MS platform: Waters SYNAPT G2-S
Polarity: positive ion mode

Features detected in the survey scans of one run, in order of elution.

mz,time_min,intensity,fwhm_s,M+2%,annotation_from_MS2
129.015,0.59,1.5e4,20,-,
130.087,0.67,2.0e4,20,-,
109.077,0.67,5.6e3,20,-,
171.150,0.67,3.8e3,33,-,
144.102,0.73,6.8e5,17,-,
114.067,0.73,1.2e5,20,-,
162.113,0.73,1.2e4,12,-,
365.105,0.73,1.1e4,12,-,
118.087,0.73,9.2e3,20,-,
203.052,0.73,6.9e3,16,-,
160.097,0.73,6.5e3,24,-,
137.071,0.73,5.7e3,12,-,
182.058,0.73,5.3e3,29,-,
212.103,0.79,1.3e4,16,-,
156.077,0.79,1.0e4,16,-,
180.895,0.79,6.3e3,12,-,
173.092,0.79,6.0e3,16,-,
166.085,0.79,5.8e3,24,-,
116.071,0.79,5.8e3,12,-,
110.072,0.79,5.1e3,16,-,
153.066,0.87,2.1e4,17,-,
162.022,0.87,7.4e3,13,-,
166.050,0.87,6.3e3,13,-,
150.078,0.87,5.8e3,17,-,
144.066,0.87,5.5e3,17,-,
158.118,0.87,4.7e3,20,-,
126.056,0.87,4.4e3,17,-,
233.113,0.87,3.6e3,17,-,
215.017,0.93,1.2e5,21,1,
166.073,0.93,3.9e4,16,-,
137.046,0.93,1.7e4,12,-,
236.998,0.93,1.1e4,21,-,
157.073,0.93,7.7e3,28,-,
149.046,0.93,4.8e3,16,-,
169.061,0.93,4.3e3,17,-,
142.087,0.93,3.7e3,28,-,
341.047,0.93,3.7e3,17,-,
393.982,1.01,1.9e4,16,-,
203.082,1.01,1.6e4,13,-,
423.008,1.01,1.2e4,16,-,
201.956,1.01,1.1e4,16,-,
221.093,1.01,9.0e3,13,-,
175.087,1.01,7.3e3,13,-,
437.973,1.01,5.3e3,16,-,
130.066,1.01,4.4e3,13,-,
182.068,1.01,4.1e3,21,-,
229.155,1.07,2.0e5,48,1,
220.120,1.07,2.7e4,16,-,C10H14N5O+
262.129,1.07,1.3e4,16,-,
171.088,1.07,9.6e3,25,-,
235.119,1.07,9.2e3,12,-,
184.059,1.07,7.2e3,25,-,
215.139,1.07,4.2e3,20,-,
110.061,1.07,3.6e3,40,-,
156.065,1.07,3.5e3,28,-,
344.059,1.15,1.9e4,15,-,
180.102,1.15,1.4e4,12,-,C10H14NO2+
160.109,1.15,1.3e4,15,-,
136.076,1.15,9.3e3,20,-,
123.045,1.15,5.6e3,15,-,
165.055,1.15,5.1e3,15,-,
245.063,1.15,4.9e3,12,-,
119.050,1.15,4.3e3,15,-,
199.021,1.15,4.2e3,15,-,
268.970,1.15,4.2e3,15,-,
383.094,1.15,4.2e3,15,-,
152.032,1.21,8.9e4,16,-,
231.084,1.21,4.0e4,16,-,
242.046,1.21,3.4e4,16,-,
130.051,1.21,3.0e4,16,-,
211.072,1.21,2.7e4,23,-,
119.017,1.21,2.1e4,16,-,
262.038,1.21,1.7e4,16,-,
216.033,1.21,1.5e4,16,-,
191.038,1.21,1.3e4,16,-,
327.069,1.21,1.2e4,23,-,
284.020,1.21,9.0e3,16,-,
208.064,1.21,8.3e3,16,-,
264.029,1.21,6.0e3,16,-,
182.081,1.21,5.5e3,33,-,
290.135,1.21,5.3e3,12,-,
165.066,1.21,4.6e3,23,-,
204.064,1.21,4.2e3,16,-,
226.119,1.21,4.0e3,16,-,
274.104,1.21,3.8e3,12,-,
220.064,1.21,3.7e3,16,-,
258.018,1.21,3.7e3,20,-,
190.054,1.21,3.5e3,25,-,
139.003,1.26,1.9e4,15,-,
185.067,1.26,1.1e4,15,-,
110.035,1.26,7.0e3,25,-,
157.014,1.26,5.4e3,12,-,
121.066,1.26,3.5e3,15,-,
151.062,1.34,4.4e4,16,-,
136.040,1.34,2.2e4,13,-,
154.050,1.34,7.1e3,13,-,
153.066,1.40,2.0e5,16,-,
174.124,1.40,7.1e4,20,-,
367.150,1.40,4.1e4,21,-,
326.087,1.40,1.0e4,16,-,
330.059,1.40,6.8e3,16,-,
185.092,1.40,5.0e3,20,-,
378.139,1.40,3.6e3,25,-,
182.067,1.48,2.7e4,13,-,
166.050,1.48,2.3e4,16,-,
148.040,1.48,7.8e3,16,-,
247.108,1.48,5.3e3,21,-,
236.017,1.48,3.7e3,16,-,
343.063,1.54,3.1e4,16,-,
239.100,1.54,2.3e4,16,-,
276.144,1.54,2.2e4,16,-,
257.113,1.54,2.1e4,16,-,C11H17N2O5+
184.060,1.54,1.3e4,13,-,
118.087,1.54,7.6e3,16,-,
127.040,1.54,7.5e3,20,-,
149.023,1.54,4.4e3,16,-,
230.103,1.54,3.8e3,16,-,
407.115,1.54,3.5e3,28,-,
260.149,1.62,7.6e4,15,-,
203.082,1.62,2.0e4,15,-,C11H11N2O2+
322.039,1.62,1.2e4,15,-,
221.092,1.62,1.1e4,15,-,
139.051,1.62,1.1e4,15,-,
175.087,1.62,9.6e3,15,-,
169.061,1.62,5.3e3,20,-,
353.084,1.62,5.2e3,37,-,
325.052,1.62,4.9e3,28,-,
158.060,1.62,4.7e3,32,-,
157.077,1.62,4.6e3,28,-,
201.075,1.62,4.4e3,15,-,
162.022,1.62,4.4e3,32,-,
145.050,1.62,4.0e3,20,-,
122.025,1.62,3.7e3,12,-,
167.057,1.67,3.3e5,17,-,C6H7N4O2+
180.088,1.67,2.2e5,12,-,C7H10N5O+
183.052,1.67,1.3e5,12,-,C6H7N4O3+
202.070,1.67,1.2e4,12,-,
155.056,1.67,8.7e3,20,-,
182.045,1.67,6.8e3,25,-,
262.165,1.73,7.6e4,15,-,
152.032,1.73,2.5e4,15,-,
253.116,1.73,1.5e4,15,-,
125.024,1.73,1.5e4,15,-,
150.092,1.73,1.3e4,15,-,
223.106,1.73,1.1e4,24,-,
110.035,1.73,1.1e4,15,-,
180.102,1.73,9.0e3,15,-,
242.046,1.73,8.8e3,12,-,
182.081,1.73,5.9e3,36,-,
339.068,1.73,4.1e3,29,-,
367.150,1.81,2.6e5,17,-,
227.103,1.81,4.2e4,13,-,
199.108,1.81,3.0e4,12,-,
247.108,1.81,2.4e4,17,-,
272.110,1.81,2.3e4,20,-,
116.071,1.81,1.6e4,13,-,
136.062,1.81,1.6e4,25,-,
169.097,1.81,9.9e3,20,-,
163.087,1.81,9.7e3,12,-,
230.139,1.81,9.0e3,15,-,
389.131,1.81,8.7e3,25,-,
230.081,1.81,8.5e3,24,-,
209.092,1.81,8.3e3,17,-,
211.108,1.81,7.5e3,17,-,
269.112,1.81,6.6e3,25,-,
245.098,1.81,6.4e3,29,-,
418.131,1.81,5.7e3,20,-,
179.118,1.81,5.1e3,12,-,
150.056,1.81,4.4e3,29,-,
306.137,1.81,4.0e3,29,-,
112.051,1.81,3.9e3,12,-,
212.091,1.81,3.9e3,37,-,
290.160,1.87,1.7e5,13,-,
231.084,1.87,1.1e5,17,-,
154.050,1.87,6.5e4,13,-,
166.087,1.87,2.9e4,13,-,
195.112,1.87,2.2e4,17,-,
185.104,1.87,2.0e4,13,-,
184.097,1.87,1.9e4,17,-,
256.118,1.87,1.6e4,25,-,
221.092,1.87,1.4e4,17,-,
121.065,1.87,1.2e4,22,-,
288.124,1.87,9.3e3,22,-,
182.117,1.87,8.5e3,22,-,
339.093,1.87,8.0e3,25,-,
170.081,1.87,7.6e3,13,-,
381.079,1.87,7.2e3,12,-,
178.087,1.87,7.0e3,17,-,
180.065,1.87,6.5e3,17,-,
213.074,1.87,5.8e3,17,-,
236.093,1.87,4.7e3,34,-,
107.050,1.87,3.9e3,42,-,
241.119,1.87,3.8e3,32,-,
160.076,1.87,3.8e3,29,-,
224.091,1.87,3.6e3,25,-,
207.111,1.95,3.9e5,17,-,
126.092,1.95,1.5e5,25,-,
148.113,1.95,1.3e5,21,-,
121.029,1.95,6.0e4,17,-,
327.068,1.95,4.7e4,17,-,
